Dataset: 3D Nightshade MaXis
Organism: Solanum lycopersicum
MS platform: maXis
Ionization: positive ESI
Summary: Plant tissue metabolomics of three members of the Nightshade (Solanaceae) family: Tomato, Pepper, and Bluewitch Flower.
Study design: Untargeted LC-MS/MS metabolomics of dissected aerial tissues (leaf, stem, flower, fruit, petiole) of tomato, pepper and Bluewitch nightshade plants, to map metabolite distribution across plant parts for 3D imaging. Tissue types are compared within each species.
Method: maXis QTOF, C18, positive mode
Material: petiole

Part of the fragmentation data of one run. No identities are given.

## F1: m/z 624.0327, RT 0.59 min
622.0287,100 / 540.0049,13 / 477.9881,5 / 558.0142,5

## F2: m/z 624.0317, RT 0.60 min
622.0287,100 / 540.0044,16 / 477.9890,6 / 558.0143,6 / 393.9691,4

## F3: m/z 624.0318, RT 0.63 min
622.0287,100 / 540.0043,12 / 477.9875,5 / 558.0139,4

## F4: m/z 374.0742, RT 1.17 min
163.0391,100 / 164.0419,21 / 135.0445,12 / 145.0283,9 / 215.0537,6

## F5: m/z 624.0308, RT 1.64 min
622.0290,100 / 540.0059,15 / 477.9885,6 / 558.0161,5 / 393.9703,4

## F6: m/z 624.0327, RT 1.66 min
622.0289,100 / 540.0050,12 / 477.9893,5 / 558.0146,5

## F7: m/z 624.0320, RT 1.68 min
622.0292,100 / 540.0048,13 / 477.9884,5 / 558.0151,4

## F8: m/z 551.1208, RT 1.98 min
163.0395,100 / 411.0561,19 / 164.0423,13 / 393.0497,12 / 429.0645,11 / 145.0286,10 / 255.0184,8 / 374.0716,8 / 405.0702,7 / 135.0455,6

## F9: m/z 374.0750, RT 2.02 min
163.0396,100 / 215.0520,17 / 164.0425,13 / 135.0457,12 / 145.0298,11 / 152.9865,8 / 117.0359,7 / 273.0280,7 / 185.0145,7 / 213.0047,6

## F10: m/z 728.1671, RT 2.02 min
377.0831,100 / 163.0393,47 / 378.0864,10 / 411.0585,5 / 164.0424,5 / 359.0720,4

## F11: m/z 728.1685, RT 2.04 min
377.0841,100 / 163.0394,60 / 378.0868,12 / 164.0426,6 / 215.0533,6

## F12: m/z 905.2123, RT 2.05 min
163.0402,100 / 585.1114,14 / 374.0760,13 / 411.0562,11 / 164.0432,10 / 567.0967,8 / 393.0488,8 / 429.0687,7 / 747.1365,7 / 145.0271,7

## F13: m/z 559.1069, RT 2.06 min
163.0395,100 / 409.0180,24 / 164.0441,19 / 145.0291,9 / 410.0229,8 / 391.0103,8 / 378.9879,7 / 373.0026,7 / 135.0437,7 / 377.0765,6

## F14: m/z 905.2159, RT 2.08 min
163.0395,100 / 585.1097,19 / 164.0427,12 / 303.0507,11 / 567.0980,11 / 374.0741,10 / 411.0581,9 / 429.0701,7 / 747.1405,7 / 145.0307,6

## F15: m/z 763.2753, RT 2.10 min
409.1833,100 / 409.1081,32 / 410.1832,29 / 377.0824,29 / 163.0395,24 / 410.1147,16 / 411.1257,12 / 164.0388,9 / 412.1952,7 / 343.1263,5

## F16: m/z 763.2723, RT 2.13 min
409.1825,100 / 409.1095,51 / 410.1882,23 / 163.0401,22 / 377.0862,17 / 425.1421,11 / 411.1885,10 / 410.1080,10 / 411.1191,9 / 185.0412,8

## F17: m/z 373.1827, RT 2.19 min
373.1834,100 / 163.0398,22 / 371.1693,9 / 164.0408,8 / 177.0550,6 / 145.0290,6 / 329.1588,5 / 295.0617,5 / 178.0575,4

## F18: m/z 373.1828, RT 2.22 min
373.1817,100 / 163.0403,23 / 329.1570,18 / 371.1681,6 / 135.0447,5 / 164.0426,4 / 145.0296,4 / 177.0546,4 / 136.0811,4

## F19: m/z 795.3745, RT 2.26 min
409.1830,100 / 410.1849,22 / 409.1102,12 / 411.1579,5

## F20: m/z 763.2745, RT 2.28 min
409.1824,100 / 409.1087,25 / 410.1865,17 / 377.0825,14 / 411.1968,12 / 410.1143,6 / 247.0597,5 / 203.0531,5 / 163.0394,4

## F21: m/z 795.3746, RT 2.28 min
409.1834,100 / 409.1091,46 / 410.1113,18 / 410.1856,17 / 439.1598,11 / 247.0571,8 / 411.1931,8 / 163.0401,7 / 411.1586,6 / 633.1380,6

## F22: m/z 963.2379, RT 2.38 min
421.0543,100 / 463.0645,57 / 422.0553,25 / 393.0583,20 / 464.0648,18 / 481.0759,10 / 419.0784,10 / 655.1193,5 / 465.0724,5 / 303.0473,4

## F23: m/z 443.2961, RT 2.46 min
443.2963,100 / 284.1263,19 / 175.1186,17 / 156.1133,16 / 271.1766,15 / 158.0936,11 / 399.1626,10 / 203.1083,8 / 197.0853,7 / 147.0445,7

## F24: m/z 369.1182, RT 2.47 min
177.0551,100 / 145.0291,38 / 207.0661,16 / 175.0382,13 / 178.0579,12 / 117.0348,8 / 141.1275,6 / 213.1260,6 / 187.1305,5

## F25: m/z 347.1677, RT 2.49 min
347.1662,100 / 123.0448,21 / 222.1147,15 / 187.1432,9 / 293.1858,9 / 185.1180,8 / 294.1876,8 / 129.1416,6 / 178.0578,5

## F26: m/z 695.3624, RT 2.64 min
222.1130,100 / 695.3621,88 / 293.1858,43 / 693.3455,15 / 223.1165,13 / 294.1879,9 / 531.3155,7 / 457.2319,7 / 165.0552,7 / 513.3046,5

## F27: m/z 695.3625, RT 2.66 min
695.3612,100 / 222.1132,96 / 293.1863,43 / 693.3456,24 / 223.1153,14 / 294.1895,9 / 531.3158,7 / 221.1285,6 / 457.2308,5 / 513.3044,5

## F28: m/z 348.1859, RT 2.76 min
123.0453,100 / 222.1125,77 / 293.1855,56 / 165.0547,15 / 303.0497,14 / 223.1154,11 / 112.1130,11 / 124.0488,10 / 340.9942,9 / 294.1898,9

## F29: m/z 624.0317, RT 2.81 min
622.0287,100 / 540.0045,13 / 477.9883,5

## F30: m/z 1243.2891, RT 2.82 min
633.1387,100 / 303.0486,45 / 634.1431,30 / 331.0997,18 / 649.1019,12 / 635.1506,8 / 629.0511,8 / 304.0514,6 / 476.0781,6 / 332.1013,4

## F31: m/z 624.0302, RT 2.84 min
622.0285,100 / 540.0044,14 / 477.9878,5

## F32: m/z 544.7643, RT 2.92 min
544.7645,100 / 536.2557,13 / 535.7603,9 / 448.3412,9 / 309.0763,7 / 543.1836,7 / 251.1813,6 / 536.7612,6 / 163.0411,5 / 177.0556,5

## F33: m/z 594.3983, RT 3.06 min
594.3979,100 / 592.3817,45 / 287.0556,39 / 576.3882,38 / 577.3898,16 / 255.2114,15 / 253.1950,10 / 288.0583,8 / 271.2052,8 / 435.2722,7

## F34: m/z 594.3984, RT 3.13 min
594.3964,100 / 592.3824,100 / 576.3864,55 / 287.0548,32 / 255.2106,26 / 577.3895,23 / 435.2726,15 / 574.3698,13 / 207.0670,9 / 578.3941,8

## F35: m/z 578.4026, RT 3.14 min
578.4028,100 / 576.3867,47 / 255.2104,15 / 253.1945,8 / 560.3889,8 / 435.2720,5 / 161.1336,4 / 558.3771,4 / 256.2151,4 / 114.0912,4

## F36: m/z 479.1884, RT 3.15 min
479.1871,100 / 435.1992,48 / 289.0522,25 / 436.2005,11 / 393.1880,9 / 437.2092,9 / 375.1754,9 / 216.1235,7 / 209.1520,7 / 227.0573,7

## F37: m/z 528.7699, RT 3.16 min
528.7687,100 / 519.2554,14 / 457.2031,12 / 456.1962,10 / 145.0509,10 / 518.7533,9 / 457.7077,8 / 127.0388,7 / 416.3517,6 / 520.2595,6

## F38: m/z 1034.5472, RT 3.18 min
1034.5496,100 / 255.2112,20 / 578.4011,18 / 416.3507,16 / 273.2214,11 / 145.0503,11 / 579.4066,10 / 398.3407,7 / 163.0610,7 / 161.1324,6

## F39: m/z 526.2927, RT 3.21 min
416.3517,100 / 457.2053,82 / 519.7646,52 / 145.0508,37 / 520.2630,35 / 417.3553,34 / 457.7073,32 / 163.0614,28 / 430.3304,26 / 161.1331,25

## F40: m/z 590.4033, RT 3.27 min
590.4019,100 / 588.3882,51 / 570.3768,31 / 571.3805,19 / 255.2104,18 / 136.1133,14 / 572.3905,12 / 134.0972,9 / 161.1329,6 / 573.3936,4

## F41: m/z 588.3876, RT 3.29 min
588.3879,100 / 570.3769,66 / 136.1128,29 / 571.3794,25 / 255.2103,15 / 572.3896,12 / 161.1330,11 / 134.0987,9 / 416.3490,9 / 578.3997,6

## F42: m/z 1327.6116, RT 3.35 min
415.3200,100 / 417.3349,39 / 416.3218,32 / 163.0606,23 / 181.1233,14 / 145.0505,14 / 397.3100,14 / 577.3724,13 / 215.1804,12 / 399.3258,11

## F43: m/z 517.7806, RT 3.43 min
416.3539,100 / 417.3564,25 / 145.0511,18 / 163.0617,10 / 255.2122,8 / 115.0407,6 / 127.0407,5 / 97.0300,4 / 133.0512,4

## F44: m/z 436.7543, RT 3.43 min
416.3536,100 / 417.3560,33 / 145.0511,6 / 163.0619,6 / 273.2237,5 / 255.2113,5

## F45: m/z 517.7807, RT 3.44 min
416.3538,100 / 417.3566,27 / 145.0512,16 / 163.0620,14 / 255.2120,8 / 115.0407,5 / 97.0304,5 / 418.3585,4 / 127.0407,4 / 295.1030,4

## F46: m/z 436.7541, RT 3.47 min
416.3532,100 / 417.3562,25 / 145.0507,7 / 255.2119,6 / 163.0619,5 / 418.3596,4

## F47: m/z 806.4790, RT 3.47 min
578.4045,100 / 579.4078,33 / 255.2119,13 / 580.4111,8 / 416.3526,6 / 161.1336,5 / 145.0506,4 / 256.2155,4

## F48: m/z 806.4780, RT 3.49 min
578.4041,100 / 579.4069,42 / 255.2118,18 / 416.3499,12 / 580.4094,12 / 528.7762,8 / 529.2724,6 / 161.1333,6 / 163.0618,5 / 256.2164,5

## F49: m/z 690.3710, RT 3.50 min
578.4071,100 / 416.3537,65 / 579.4087,49 / 145.0511,20 / 417.3562,17 / 255.2121,17 / 163.0615,14 / 580.4108,11 / 115.0409,8 / 295.1036,7

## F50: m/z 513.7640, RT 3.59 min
513.7639,100 / 416.3521,74 / 145.0506,11 / 417.3532,11 / 255.2108,10 / 504.7561,9 / 442.2003,9 / 115.0391,8 / 163.0615,8 / 505.2598,8

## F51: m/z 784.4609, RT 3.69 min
207.0665,100 / 784.4607,83 / 255.2111,22 / 369.1179,17 / 766.4506,12 / 208.0689,11 / 175.0402,10 / 161.1342,8 / 641.3291,7 / 767.4545,6

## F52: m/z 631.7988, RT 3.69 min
631.7997,100 / 207.0666,45 / 416.3528,21 / 622.7934,13 / 623.2931,11 / 560.2321,11 / 175.0399,10 / 208.0682,10 / 369.1168,9 / 578.4016,9

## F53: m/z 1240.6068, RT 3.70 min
207.0664,100 / 1240.6080,49 / 369.1169,18 / 255.2103,18 / 208.0690,8 / 175.0390,8 / 416.3512,8 / 784.4598,7 / 145.0505,6 / 398.3394,6

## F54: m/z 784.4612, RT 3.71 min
207.0665,100 / 784.4608,77 / 255.2115,23 / 369.1180,17 / 766.4492,15 / 208.0690,11 / 161.1341,10 / 175.0406,9 / 767.4499,8 / 641.3291,6

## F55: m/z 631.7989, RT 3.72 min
631.7980,100 / 207.0662,50 / 416.3510,34 / 622.7927,17 / 175.0392,17 / 161.1334,13 / 417.3548,12 / 623.2914,11 / 560.2324,11 / 208.0690,10

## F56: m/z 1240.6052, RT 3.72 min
207.0658,100 / 1240.6061,45 / 369.1171,20 / 255.2105,15 / 208.0701,14 / 175.0407,10 / 416.3482,8 / 1222.6019,8 / 398.3355,7 / 126.1293,5

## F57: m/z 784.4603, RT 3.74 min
207.0660,100 / 784.4604,66 / 255.2120,20 / 766.4473,18 / 369.1160,16 / 208.0694,15 / 175.0393,13 / 161.1334,12 / 767.4521,9 / 641.3307,8

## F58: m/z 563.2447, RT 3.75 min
563.2440,100 / 519.2540,63 / 520.2598,16 / 315.1934,14 / 477.2442,12 / 521.2790,11 / 459.2388,9 / 501.2472,7 / 271.0414,6 / 416.3511,5

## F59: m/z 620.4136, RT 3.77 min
540.0052,100 / 477.9881,39 / 558.0136,37 / 620.4119,31 / 393.9715,22 / 455.9851,20 / 475.9921,18 / 415.9720,15 / 413.9747,14 / 331.9535,12

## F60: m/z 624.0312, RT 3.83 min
622.0288,100 / 540.0051,11 / 477.9882,6

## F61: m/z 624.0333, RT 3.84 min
622.0281,100 / 540.0047,13 / 477.9886,6 / 558.0138,5

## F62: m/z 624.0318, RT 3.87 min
622.0284,100 / 540.0046,12 / 477.9897,5 / 558.0128,4

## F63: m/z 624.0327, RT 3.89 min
622.0289,100 / 540.0053,14 / 477.9878,5 / 558.0146,5

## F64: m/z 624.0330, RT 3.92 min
622.0292,100 / 540.0051,16 / 477.9892,5 / 558.0145,4

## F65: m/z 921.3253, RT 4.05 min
209.0826,100 / 191.0715,60 / 181.0504,52 / 789.9870,40 / 565.9582,32 / 149.0601,30 / 321.9307,30 / 181.0825,27 / 677.9720,24 / 433.9466,22

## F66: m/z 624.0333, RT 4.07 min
622.0292,100 / 540.0046,13 / 477.9878,7

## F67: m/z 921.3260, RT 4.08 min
789.9877,100 / 209.0812,56 / 677.9771,54 / 149.0611,54 / 181.0488,47 / 191.0707,42 / 181.0865,38 / 565.9614,38 / 167.0704,35 / 417.1445,34

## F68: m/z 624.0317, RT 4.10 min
622.0289,100 / 540.0055,12 / 477.9882,5

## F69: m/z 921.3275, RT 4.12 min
789.9909,100 / 677.9741,59 / 191.0694,54 / 321.9275,46 / 181.0510,44 / 209.0826,37 / 675.9807,35 / 229.9276,31 / 565.9592,29 / 167.0757,26

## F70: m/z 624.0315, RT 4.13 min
622.0284,100 / 540.0052,12 / 477.9876,6

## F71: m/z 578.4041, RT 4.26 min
578.4027,100 / 255.2096,21 / 576.3847,10 / 560.3898,6 / 435.2726,6 / 161.1319,4 / 436.2678,4 / 561.3943,4 / 273.2190,3 / 253.1945,3

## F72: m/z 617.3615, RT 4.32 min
540.0017,100 / 617.3660,96 / 477.9889,58 / 599.3480,39 / 391.9699,35 / 558.0090,34 / 615.3456,31 / 287.9470,29 / 393.9637,23

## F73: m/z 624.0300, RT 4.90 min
622.0289,100 / 540.0055,12 / 477.9876,6

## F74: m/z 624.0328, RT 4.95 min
622.0289,100 / 540.0051,16 / 477.9879,6 / 558.0143,6 / 393.9696,5

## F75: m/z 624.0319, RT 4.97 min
622.0287,100 / 540.0047,14 / 558.0126,5 / 477.9886,5

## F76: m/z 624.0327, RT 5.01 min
622.0287,100 / 540.0054,15 / 477.9886,5

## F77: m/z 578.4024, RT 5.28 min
578.4019,100 / 255.2114,38 / 436.2785,13 / 147.1172,13 / 273.2205,12 / 576.3895,10 / 161.1335,9 / 435.2698,9 / 560.3887,7 / 256.2149,7

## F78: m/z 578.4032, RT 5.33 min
578.4029,100 / 255.2117,21 / 256.2118,12 / 576.3858,11 / 560.3939,11 / 145.0994,9 / 435.2729,7 / 161.1326,4 / 467.3719,4

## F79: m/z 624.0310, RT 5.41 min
622.0283,100 / 540.0043,14 / 477.9881,5 / 558.0147,4 / 475.9921,4

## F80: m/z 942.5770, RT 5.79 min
184.0742,100 / 496.3387,78 / 497.3414,26 / 104.1083,16 / 478.3281,11 / 258.1106,7 / 185.0759,6 / 681.3414,5 / 498.3425,5 / 663.2867,5

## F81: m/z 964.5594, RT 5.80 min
459.2487,100 / 518.3212,48 / 104.1086,26 / 460.2513,17 / 313.2771,10 / 519.3270,10 / 184.0745,8 / 146.9829,7 / 461.2511,6 / 520.3410,5

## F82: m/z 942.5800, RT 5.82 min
184.0748,100 / 496.3383,65 / 497.3408,30 / 104.1084,23 / 185.0760,9 / 478.3250,8 / 258.1114,7 / 259.1191,6 / 681.3442,6 / 313.2732,6

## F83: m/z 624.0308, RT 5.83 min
622.0290,100 / 540.0056,12 / 477.9889,4 / 558.0161,4

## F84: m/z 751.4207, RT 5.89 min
751.4193,100 / 491.2607,36 / 501.2296,18 / 283.1509,18 / 492.2595,6 / 502.2265,6 / 121.1040,5

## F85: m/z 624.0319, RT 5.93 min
622.0291,100 / 540.0049,14 / 477.9869,6 / 558.0144,5 / 393.9700,4

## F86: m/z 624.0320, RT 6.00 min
622.0290,100 / 540.0049,16 / 477.9879,6 / 558.0154,5 / 475.9933,5

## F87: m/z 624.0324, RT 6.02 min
622.0291,100 / 540.0046,14 / 477.9887,6 / 558.0161,6 / 475.9920,4 / 393.9684,4

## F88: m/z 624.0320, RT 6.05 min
622.0286,100 / 540.0056,11 / 558.0140,5 / 477.9890,5 / 393.9703,4

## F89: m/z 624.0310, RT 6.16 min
622.0291,100 / 540.0051,13 / 477.9881,5 / 558.0156,5

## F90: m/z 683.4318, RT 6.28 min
683.4313,100 / 573.4880,10 / 169.0281,9

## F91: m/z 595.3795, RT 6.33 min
595.3798,100 / 186.1515,4

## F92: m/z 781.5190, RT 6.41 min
779.4520,100 / 519.2877,15 / 501.2289,14 / 397.2739,13 / 283.1515,12 / 781.5126,12 / 345.2066,11 / 317.1757,11 / 261.1456,9 / 520.2922,9

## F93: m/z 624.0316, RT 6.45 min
622.0289,100 / 540.0062,12 / 558.0139,5 / 477.9875,4

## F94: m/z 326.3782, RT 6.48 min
326.3779,100 / 186.2220,12

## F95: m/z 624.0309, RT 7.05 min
622.0296,100 / 540.0058,15 / 477.9872,7 / 393.9699,5 / 558.0156,5 / 475.9918,4

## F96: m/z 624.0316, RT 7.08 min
622.0283,100 / 540.0056,14 / 477.9892,6

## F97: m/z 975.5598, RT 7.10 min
975.5621,100 / 681.3445,41 / 697.3392,23 / 813.5040,11 / 682.3466,10 / 535.2889,7 / 519.2914,7 / 347.0964,7 / 814.5140,6 / 405.1353,6

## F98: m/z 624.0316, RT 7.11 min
622.0289,100 / 540.0047,12 / 477.9880,5

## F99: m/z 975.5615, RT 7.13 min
975.5648,100 / 681.3448,48 / 697.3367,34 / 682.3514,13 / 405.1357,12 / 698.3358,12 / 520.2885,10 / 519.2906,9 / 813.5071,9 / 261.2209,8

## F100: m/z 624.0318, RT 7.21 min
622.0286,100 / 540.0055,13 / 477.9874,6 / 558.0153,4 / 393.9684,4
